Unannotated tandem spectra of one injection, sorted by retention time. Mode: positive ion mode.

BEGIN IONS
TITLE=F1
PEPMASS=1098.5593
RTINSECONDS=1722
561.585 5
587.579 4
589.522 5
657.773 5
739.646 4
767.658 4
819.992 7
821.355 4
822.073 4
917.882 43
918.954 28
919.888 100
991.924 5
1007.879 4
1009.948 7
1027.797 7
1078.985 5
1079.952 11
1081.051 11
1081.801 26
1095.862 7
1096.890 8
END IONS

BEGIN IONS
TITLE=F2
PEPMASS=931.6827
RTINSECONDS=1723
221.248 34
265.194 53
309.353 76
341.319 84
353.374 63
355.333 20
385.247 98
397.342 79
441.419 51
485.468 32
529.474 23
535.487 19
573.448 20
623.583 26
661.486 18
667.573 20
679.533 100
693.729 21
799.699 24
843.739 46
844.636 25
887.694 73
END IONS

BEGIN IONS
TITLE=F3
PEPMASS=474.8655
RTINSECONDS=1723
133.125 7
177.065 5
199.175 6
229.911 5
243.165 11
265.308 5
287.167 2
309.282 3
333.953 5
340.349 100
341.382 11
348.737 25
355.786 3
377.972 4
385.255 6
432.388 2
453.131 4
459.425 8
460.419 2
466.488 21
END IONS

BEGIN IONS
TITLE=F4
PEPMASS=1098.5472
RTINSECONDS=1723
385.474 5
425.501 5
493.331 4
561.581 4
589.482 5
629.477 4
631.746 4
657.597 5
699.671 4
819.911 5
821.642 5
917.837 50
918.964 19
919.808 100
1009.940 8
1028.131 4
1078.781 5
1079.804 9
1081.053 10
1081.815 26
1095.886 9
1096.908 5
END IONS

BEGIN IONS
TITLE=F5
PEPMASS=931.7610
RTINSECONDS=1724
221.149 42
265.184 41
309.269 61
341.349 83
353.336 57
385.346 100
397.298 47
441.248 35
485.378 37
561.237 15
573.448 30
591.475 20
623.358 17
649.302 15
679.347 72
680.380 21
711.704 17
755.551 18
799.564 21
843.638 41
887.716 66
888.665 17
END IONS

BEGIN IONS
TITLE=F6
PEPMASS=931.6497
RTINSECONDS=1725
221.195 25
265.181 54
309.188 52
341.367 69
353.266 57
355.120 23
384.751 19
385.404 76
397.399 35
441.370 36
485.412 27
529.353 22
605.327 19
617.437 21
667.447 18
679.522 100
680.608 32
693.372 17
711.754 22
799.529 21
843.623 59
887.719 48
END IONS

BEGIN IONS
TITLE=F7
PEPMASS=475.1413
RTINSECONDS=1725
133.130 6
177.203 5
221.255 13
229.769 5
251.769 9
265.135 6
273.739 3
287.254 5
295.734 2
309.225 2
333.915 5
340.401 100
341.418 7
348.927 34
355.816 4
377.963 6
385.302 7
431.011 3
452.850 2
459.389 11
466.510 24
END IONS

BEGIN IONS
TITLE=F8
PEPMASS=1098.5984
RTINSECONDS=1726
385.394 4
453.414 4
493.507 5
519.507 4
563.476 4
589.678 4
613.654 4
629.540 4
657.760 4
699.756 4
819.959 4
917.781 40
918.888 16
919.852 100
1009.888 4
1027.854 6
1078.046 5
1079.601 15
1080.716 5
1081.961 28
1095.855 6
1096.876 8
END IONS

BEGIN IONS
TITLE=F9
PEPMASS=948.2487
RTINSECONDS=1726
221.154 3
265.117 4
309.302 5
341.377 5
353.365 5
385.322 7
397.420 3
441.325 3
485.399 3
529.363 2
679.424 5
843.603 2
887.730 2
929.700 16
930.750 7
931.706 100
932.659 40
END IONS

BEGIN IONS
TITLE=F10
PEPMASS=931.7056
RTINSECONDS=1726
221.186 35
265.190 39
309.215 70
339.278 17
341.280 77
353.126 45
385.347 92
397.420 43
441.468 40
485.352 48
529.370 38
573.419 25
617.419 20
649.330 17
667.641 22
679.482 100
711.712 26
825.775 23
843.457 44
887.060 21
887.947 48
888.702 28
END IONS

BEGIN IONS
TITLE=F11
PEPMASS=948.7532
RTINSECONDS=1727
221.164 3
265.138 4
309.197 5
353.351 5
385.323 7
397.317 5
441.305 4
485.240 3
529.484 2
679.472 7
843.622 2
887.799 3
929.742 19
930.956 17
931.678 100
932.609 48
END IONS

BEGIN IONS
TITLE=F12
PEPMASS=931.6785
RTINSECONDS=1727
221.219 32
265.221 50
309.205 52
339.251 16
341.248 62
342.407 15
353.127 56
385.205 100
397.354 43
441.359 31
485.431 30
529.439 43
573.289 21
617.420 19
679.584 82
799.652 21
841.652 14
843.623 43
844.807 14
886.900 16
887.765 33
888.860 20
END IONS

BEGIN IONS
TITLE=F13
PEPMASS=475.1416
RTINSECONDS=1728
155.132 3
199.100 9
221.271 15
243.308 14
265.170 5
273.881 3
295.924 5
309.180 3
333.824 5
340.237 100
340.946 36
342.253 3
348.938 48
349.917 3
356.044 7
377.776 5
385.324 7
415.499 3
430.890 3
453.067 5
459.375 15
466.497 30
END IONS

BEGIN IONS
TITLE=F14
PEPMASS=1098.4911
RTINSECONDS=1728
425.483 7
521.499 6
657.756 7
725.555 6
739.717 7
819.867 7
821.854 7
835.862 7
917.838 81
919.070 45
919.821 100
991.923 8
1007.849 6
1009.899 10
1028.115 8
1078.187 9
1079.277 8
1079.957 23
1081.044 12
1081.862 28
1095.859 8
1096.918 7
END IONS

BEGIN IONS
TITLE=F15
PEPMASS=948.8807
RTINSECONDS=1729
221.193 3
265.237 5
309.267 6
341.293 4
353.224 5
383.403 2
385.334 7
397.362 3
441.365 4
485.350 3
529.281 2
573.299 2
679.577 8
843.754 3
887.713 2
929.706 40
930.878 23
931.745 100
932.729 50
END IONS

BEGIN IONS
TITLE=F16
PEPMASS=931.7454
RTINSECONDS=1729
221.273 35
265.285 40
309.270 59
341.269 45
353.333 55
355.372 18
383.474 22
385.410 56
397.339 40
441.246 24
485.532 24
529.433 24
573.430 26
617.466 15
623.467 14
679.492 100
680.510 18
711.679 19
841.593 14
843.557 32
887.705 41
888.615 16
END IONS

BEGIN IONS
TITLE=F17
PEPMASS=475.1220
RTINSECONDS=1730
133.136 8
177.168 9
199.182 11
207.804 10
221.243 15
243.175 17
243.883 5
251.815 14
265.258 9
287.278 6
295.985 5
309.226 4
333.914 7
340.262 100
340.997 49
348.925 49
355.974 7
377.834 6
385.281 5
459.368 14
465.495 9
466.517 33
END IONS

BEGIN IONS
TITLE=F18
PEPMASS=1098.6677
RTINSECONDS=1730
425.447 5
449.470 4
519.762 4
521.515 6
561.722 4
589.731 6
697.736 4
699.576 4
819.932 5
820.994 5
917.876 60
918.824 22
919.822 100
1007.979 5
1027.969 5
1046.031 4
1079.151 6
1079.922 20
1080.903 11
1081.921 26
1096.063 5
1096.989 5
END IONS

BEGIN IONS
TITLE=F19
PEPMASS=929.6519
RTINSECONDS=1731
221.267 79
265.293 50
295.131 34
309.310 52
339.248 79
353.342 63
371.393 23
383.278 55
397.284 62
441.326 28
485.306 40
529.288 38
573.558 26
617.449 21
679.473 100
680.582 20
691.724 56
797.694 19
823.605 33
841.465 69
885.519 70
911.119 25
END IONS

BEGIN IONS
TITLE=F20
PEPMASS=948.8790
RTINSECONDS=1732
221.280 3
265.258 5
309.372 6
339.268 2
341.330 5
353.321 7
385.268 5
397.332 5
441.325 5
485.363 5
529.370 3
573.453 3
617.549 2
679.352 7
680.623 2
843.745 3
887.741 2
929.753 57
930.821 40
931.653 100
932.653 41
END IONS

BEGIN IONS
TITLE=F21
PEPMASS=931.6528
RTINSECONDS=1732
221.217 31
265.219 59
309.264 69
339.312 27
341.416 38
353.365 78
383.255 40
384.778 22
385.402 58
397.333 61
441.405 48
485.314 46
529.437 39
591.575 26
679.484 100
680.530 29
797.682 27
799.525 25
841.610 31
843.817 24
885.633 38
887.811 42
END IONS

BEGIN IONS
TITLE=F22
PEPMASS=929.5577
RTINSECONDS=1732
221.280 27
265.139 40
309.306 49
339.388 71
353.321 50
381.354 23
383.358 44
397.421 62
441.252 46
485.341 39
529.316 54
560.028 27
591.570 35
617.549 24
647.512 27
665.845 27
679.523 100
680.554 22
797.579 22
841.733 70
842.757 26
885.486 63
END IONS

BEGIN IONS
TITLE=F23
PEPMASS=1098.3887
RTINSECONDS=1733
357.440 6
385.395 5
425.486 7
493.408 5
629.686 6
681.777 6
713.675 5
725.697 7
819.937 9
917.823 100
918.793 47
919.813 59
989.913 8
1007.994 6
1009.818 6
1025.829 6
1079.103 10
1079.898 34
1080.966 19
1081.977 20
1095.849 8
1096.835 9
END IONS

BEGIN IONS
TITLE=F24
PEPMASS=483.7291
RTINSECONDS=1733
348.868 2
466.664 3
474.144 71
475.075 100
476.094 10
END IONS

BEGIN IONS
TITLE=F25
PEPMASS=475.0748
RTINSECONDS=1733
133.142 6
177.187 5
207.785 6
221.165 11
251.756 17
265.217 5
287.261 3
295.683 4
309.232 3
340.419 100
341.390 9
348.904 44
349.958 2
353.265 2
377.686 4
385.284 3
397.471 2
415.398 2
459.392 8
465.325 8
466.274 15
467.061 3
END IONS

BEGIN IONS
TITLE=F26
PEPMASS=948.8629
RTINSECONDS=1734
221.129 5
265.166 7
309.266 8
339.312 4
341.360 5
353.357 7
383.226 4
385.386 6
397.294 7
441.292 8
485.332 5
529.412 4
573.309 3
679.580 8
680.621 3
843.891 3
885.685 3
929.025 5
929.681 95
930.593 47
931.659 100
932.665 43
END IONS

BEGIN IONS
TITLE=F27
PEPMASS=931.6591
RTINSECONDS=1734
221.179 27
265.262 65
309.253 75
311.298 22
339.357 30
341.314 23
353.239 64
383.386 42
385.399 50
397.384 39
441.374 48
485.343 27
529.377 38
530.406 16
573.437 26
577.641 19
679.633 100
841.669 42
843.647 19
885.683 47
886.777 21
887.638 26
END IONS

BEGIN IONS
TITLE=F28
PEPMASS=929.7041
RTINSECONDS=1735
221.206 37
265.191 50
309.259 59
339.397 56
353.322 60
383.349 99
397.487 49
441.375 46
485.480 30
529.397 31
573.433 41
577.559 27
591.418 35
679.533 96
680.543 26
709.462 27
797.670 36
841.647 100
842.564 30
885.551 44
886.641 42
911.277 26
END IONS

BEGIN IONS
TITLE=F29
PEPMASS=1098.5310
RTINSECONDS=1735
385.418 6
425.381 7
451.404 6
453.317 7
517.600 8
589.603 6
713.638 8
837.786 5
917.785 100
918.852 53
919.909 73
990.028 7
991.914 5
1007.835 7
1009.007 6
1025.740 8
1027.861 10
1079.764 40
1080.846 16
1081.867 24
1096.094 9
1096.886 7
END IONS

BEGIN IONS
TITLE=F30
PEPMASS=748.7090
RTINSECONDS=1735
197.150 6
214.206 18
594.561 2
605.610 5
607.737 11
608.710 4
661.707 9
662.688 6
679.735 26
680.719 11
713.670 4
714.676 3
730.744 100
731.735 90
732.794 27
733.802 2
746.808 5
END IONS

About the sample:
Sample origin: Halalkaliarchaeum desulfuricum
Mass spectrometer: LTQ XL
Setting: hypersaline lake isolate
Material: archaeal biomass lipid extract
Data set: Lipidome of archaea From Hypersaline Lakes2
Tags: amylolytic natronoarchaea, sulfur-respiring haloarchaea, hypersaline lakes, lipids, archaea
